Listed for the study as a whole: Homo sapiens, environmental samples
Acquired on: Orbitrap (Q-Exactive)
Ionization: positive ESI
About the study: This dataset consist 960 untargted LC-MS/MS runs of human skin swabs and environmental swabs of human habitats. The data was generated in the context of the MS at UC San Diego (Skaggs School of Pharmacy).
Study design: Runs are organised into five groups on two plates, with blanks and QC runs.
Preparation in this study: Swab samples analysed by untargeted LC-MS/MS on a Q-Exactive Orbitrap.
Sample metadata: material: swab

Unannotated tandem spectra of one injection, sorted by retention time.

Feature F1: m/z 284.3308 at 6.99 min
80.949   0.037
110.072   0.012
116.973   0.027
136.088   0.013
149.083   0.013
151.100   0.011
161.084   0.013
175.100   0.012
189.116   0.014
202.111   0.025
233.899   0.072
238.883   0.029
240.232   0.070
243.138   0.027
244.160   0.012
261.896   0.079
262.900   0.013
284.331   1.000

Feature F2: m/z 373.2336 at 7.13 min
90.977   0.748
111.093   0.036
141.889   0.033
272.192   0.037
327.193   0.067
327.227   1.000
328.231   0.256
373.238   0.232

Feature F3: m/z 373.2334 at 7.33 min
90.977   0.796
94.991   0.026
301.936   0.028
327.193   0.057
327.227   1.000
328.231   0.234
358.133   0.033
373.239   0.279

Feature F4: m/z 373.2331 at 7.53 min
85.077   0.026
90.977   0.696
112.088   0.026
172.828   0.022
327.193   0.063
327.227   1.000
328.236   0.245
373.237   0.257

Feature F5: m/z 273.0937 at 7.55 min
85.077   0.030
97.077   0.029
110.073   0.073
112.088   0.068
124.088   0.029
136.089   0.060
148.088   0.032
149.084   0.054
150.105   0.111
151.099   0.047
165.011   0.052
174.011   0.061
177.115   0.044
189.115   0.028
190.110   0.033
231.138   0.031
233.080   0.063
273.094   1.000

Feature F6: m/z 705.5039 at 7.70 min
87.045   0.086
89.061   0.070
117.093   0.165
175.135   0.049
190.947   0.041
275.893   0.040
323.092   0.200
361.709   0.040
381.304   0.045
439.214   0.056
440.215   0.052
443.334   0.680
444.346   0.190
495.276   0.145
523.310   0.175
551.337   0.079
607.400   0.046
705.502   1.000

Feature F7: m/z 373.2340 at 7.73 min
80.949   0.151
90.977   0.876
110.073   0.037
158.966   0.052
188.094   0.027
269.110   0.029
271.013   0.030
298.718   0.032
327.227   1.000
328.230   0.307
373.233   0.309

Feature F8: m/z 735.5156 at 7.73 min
80.949   0.033
87.046   0.033
90.978   0.150
117.092   0.033
158.966   0.131
226.952   0.314
323.092   0.119
329.247   0.042
367.120   0.112
443.339   0.038
473.344   0.200
474.354   0.041
487.360   0.178
488.374   0.100
553.311   0.033
669.448   0.034
714.469   0.034
735.512   1.000

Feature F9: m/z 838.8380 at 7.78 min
80.949   0.096
90.978   0.514
112.017   0.050
158.964   0.505
199.040   0.050
216.925   0.080
226.955   1.000
294.943   0.063
296.926   0.049
306.898   0.053
335.735   0.057
362.933   0.206
781.247   0.055

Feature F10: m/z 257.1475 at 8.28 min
84.961   0.031
89.061   0.028
137.101   0.025
140.068   1.000
141.073   0.051
149.971   0.027
171.835   0.027
180.890   0.030
194.946   0.034
197.893   0.054
200.920   0.036
221.246   0.030
234.955   0.058
253.885   0.159
257.150   0.053

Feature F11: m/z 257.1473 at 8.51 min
95.087   0.030
140.068   1.000
141.073   0.029
180.889   0.024
194.946   0.031
197.894   0.090
200.922   0.032
215.902   0.036
217.962   0.049
234.956   0.133
253.884   0.089
257.150   0.047

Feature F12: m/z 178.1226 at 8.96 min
88.023   0.028
91.056   0.145
98.986   0.033
119.051   0.480
120.055   0.046
128.952   0.026
129.954   0.011
131.976   0.011
132.971   0.016
147.046   0.065
155.977   0.081
161.062   0.036
172.955   0.044
174.988   0.164
178.126   1.000
